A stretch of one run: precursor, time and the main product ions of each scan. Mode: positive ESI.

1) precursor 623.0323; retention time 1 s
393.9714[0.194]
413.9747[0.153]
415.9702[0.127]
455.9897[0.186]
475.9942[0.229]
477.9888[0.348]
540.0046[1.000]
541.0132[0.121]
558.0170[0.323]
623.0328[0.925]

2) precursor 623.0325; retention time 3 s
393.9685[0.229]
413.9763[0.158]
415.9710[0.137]
455.9852[0.242]
475.9938[0.205]
477.9878[0.396]
540.0065[0.956]
541.0068[0.145]
558.0135[0.357]
623.0306[1.000]

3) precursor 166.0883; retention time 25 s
102.0395[0.060]
103.0571[0.844]
104.0466[0.058]
120.0826[1.000]
121.0413[0.068]
121.0878[0.110]
125.1119[0.054]

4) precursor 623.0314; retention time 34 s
331.9525[0.186]
393.9691[0.279]
413.9742[0.166]
415.9713[0.133]
455.9864[0.213]
475.9949[0.261]
477.9898[0.381]
540.0068[1.000]
558.0177[0.363]
623.0306[0.914]

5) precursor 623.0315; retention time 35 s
331.9567[0.171]
393.9711[0.323]
413.9740[0.165]
415.9718[0.171]
455.9896[0.215]
475.9926[0.286]
477.9889[0.476]
540.0045[1.000]
558.0180[0.380]
623.0325[0.949]

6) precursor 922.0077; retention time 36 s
169.9946[0.035]
368.0254[0.035]
677.9719[0.046]
922.0175[1.000]

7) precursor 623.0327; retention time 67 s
393.9689[0.262]
413.9736[0.138]
415.9738[0.134]
455.9866[0.180]
475.9927[0.197]
477.9886[0.396]
540.0043[1.000]
541.0079[0.127]
558.0162[0.364]
623.0323[0.928]

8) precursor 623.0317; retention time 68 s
331.9513[0.170]
393.9720[0.293]
413.9750[0.152]
415.9708[0.147]
455.9838[0.212]
475.9915[0.248]
477.9901[0.455]
540.0045[1.000]
558.0159[0.347]
623.0298[0.968]

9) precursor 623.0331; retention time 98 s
331.9549[0.128]
393.9666[0.226]
413.9770[0.147]
415.9743[0.125]
455.9875[0.179]
475.9917[0.184]
477.9906[0.382]
540.0060[1.000]
558.0158[0.345]
623.0320[0.880]

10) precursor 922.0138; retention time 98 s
259.9379[0.026]
301.1368[0.026]
321.9325[0.027]
622.0249[0.033]
789.9932[0.050]
922.0146[1.000]

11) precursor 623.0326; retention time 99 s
331.9511[0.112]
393.9717[0.269]
413.9748[0.131]
415.9750[0.127]
455.9851[0.238]
475.9911[0.221]
477.9908[0.395]
540.0063[1.000]
558.0168[0.339]
623.0330[0.940]

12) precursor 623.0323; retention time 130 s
331.9526[0.119]
393.9703[0.226]
413.9746[0.148]
415.9725[0.162]
455.9899[0.191]
475.9933[0.193]
477.9886[0.362]
540.0061[0.972]
558.0162[0.325]
623.0295[1.000]

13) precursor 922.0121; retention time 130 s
301.1385[0.028]
678.0158[0.026]
789.9915[0.059]
922.0145[1.000]

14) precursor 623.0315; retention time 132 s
331.9516[0.115]
393.9710[0.261]
413.9762[0.183]
415.9712[0.148]
455.9860[0.207]
475.9926[0.240]
477.9906[0.369]
540.0052[1.000]
558.0175[0.356]
623.0339[0.985]

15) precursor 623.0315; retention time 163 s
393.9710[0.257]
413.9759[0.157]
415.9722[0.123]
455.9848[0.212]
475.9925[0.223]
477.9917[0.398]
540.0065[1.000]
541.0120[0.137]
558.0190[0.379]
623.0330[0.956]

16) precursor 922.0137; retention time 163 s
301.0745[0.267]
302.0750[0.025]
319.0932[0.041]
400.0957[0.029]
712.8181[0.027]
789.9897[0.046]
922.0161[1.000]

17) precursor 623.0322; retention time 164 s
331.9523[0.124]
393.9683[0.222]
413.9741[0.151]
415.9734[0.165]
455.9875[0.244]
475.9944[0.195]
477.9909[0.400]
540.0055[0.993]
558.0151[0.308]
623.0326[1.000]

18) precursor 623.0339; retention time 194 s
331.9523[0.124]
393.9683[0.227]
413.9765[0.176]
415.9730[0.127]
455.9851[0.187]
475.9938[0.251]
477.9898[0.406]
540.0042[0.971]
558.0176[0.384]
623.0302[1.000]

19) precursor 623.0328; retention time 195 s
393.9714[0.263]
413.9777[0.157]
415.9720[0.162]
455.9865[0.201]
475.9930[0.244]
477.9909[0.397]
540.0062[1.000]
541.0089[0.122]
558.0194[0.275]
623.0312[0.843]

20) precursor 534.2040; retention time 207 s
127.0321[0.063]
148.0122[0.060]
197.0809[1.000]
198.0846[0.086]
211.0699[0.066]
211.0961[0.331]
335.2433[0.087]
454.2466[0.406]
455.2425[0.138]
456.2466[0.061]

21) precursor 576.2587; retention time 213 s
120.0729[0.053]
160.0715[0.050]
335.2346[0.072]
337.1577[0.048]
339.1937[0.064]
492.1130[0.054]
522.2202[0.061]
570.2209[0.066]
574.2323[0.068]
576.2528[1.000]

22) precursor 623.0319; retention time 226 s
331.9559[0.132]
393.9698[0.226]
413.9818[0.133]
415.9705[0.145]
455.9916[0.200]
475.9926[0.217]
477.9905[0.367]
540.0061[1.000]
558.0190[0.289]
623.0337[0.783]

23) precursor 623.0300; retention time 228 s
331.9539[0.153]
393.9726[0.253]
413.9773[0.155]
415.9707[0.165]
455.9893[0.233]
475.9923[0.201]
477.9888[0.465]
540.0050[0.972]
558.0205[0.340]
623.0320[1.000]

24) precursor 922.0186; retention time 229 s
238.0756[0.033]
268.0752[0.035]
466.1266[0.039]
548.9153[0.032]
560.2609[0.082]
572.2625[0.041]
613.2153[0.037]
674.1837[0.032]
922.0169[1.000]

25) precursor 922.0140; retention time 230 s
146.0732[0.042]
560.2249[0.045]
560.2629[0.091]
561.2684[0.054]
562.2770[0.044]
790.0057[0.063]
797.3168[0.041]
797.8185[0.039]
818.1465[0.039]
922.0164[1.000]

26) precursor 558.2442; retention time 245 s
126.0217[0.096]
137.0488[0.068]
148.0063[0.120]
208.0576[0.075]
211.1527[0.074]
462.2611[0.081]
477.3383[0.070]
478.2614[0.069]
555.2737[0.085]
558.2478[1.000]

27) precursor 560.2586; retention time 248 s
126.0216[0.106]
134.1149[0.053]
215.1858[0.061]
225.1702[0.067]
227.1283[0.065]
235.1692[0.076]
321.2574[0.060]
500.1578[0.059]
558.2490[0.339]
560.2557[1.000]

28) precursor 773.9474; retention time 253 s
337.2508[0.172]
462.2655[1.000]
463.2689[0.311]
464.2675[0.097]
480.2760[0.565]
481.2793[0.171]
482.2761[0.050]
498.2863[0.309]
499.2904[0.090]
516.2975[0.101]

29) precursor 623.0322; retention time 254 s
331.9548[0.124]
393.9687[0.225]
413.9775[0.141]
415.9727[0.121]
455.9890[0.186]
475.9923[0.234]
477.9879[0.360]
540.0063[1.000]
558.0162[0.326]
623.0315[0.985]

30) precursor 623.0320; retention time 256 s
331.9540[0.125]
393.9701[0.235]
413.9770[0.141]
415.9721[0.129]
455.9858[0.195]
475.9924[0.223]
477.9876[0.371]
540.0054[0.993]
558.0171[0.381]
623.0310[1.000]

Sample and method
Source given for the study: animalia
MS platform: maXis
Preparation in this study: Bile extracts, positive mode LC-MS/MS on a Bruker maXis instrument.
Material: bile
Method: positive mode LC-MS/MS, maXis
Title: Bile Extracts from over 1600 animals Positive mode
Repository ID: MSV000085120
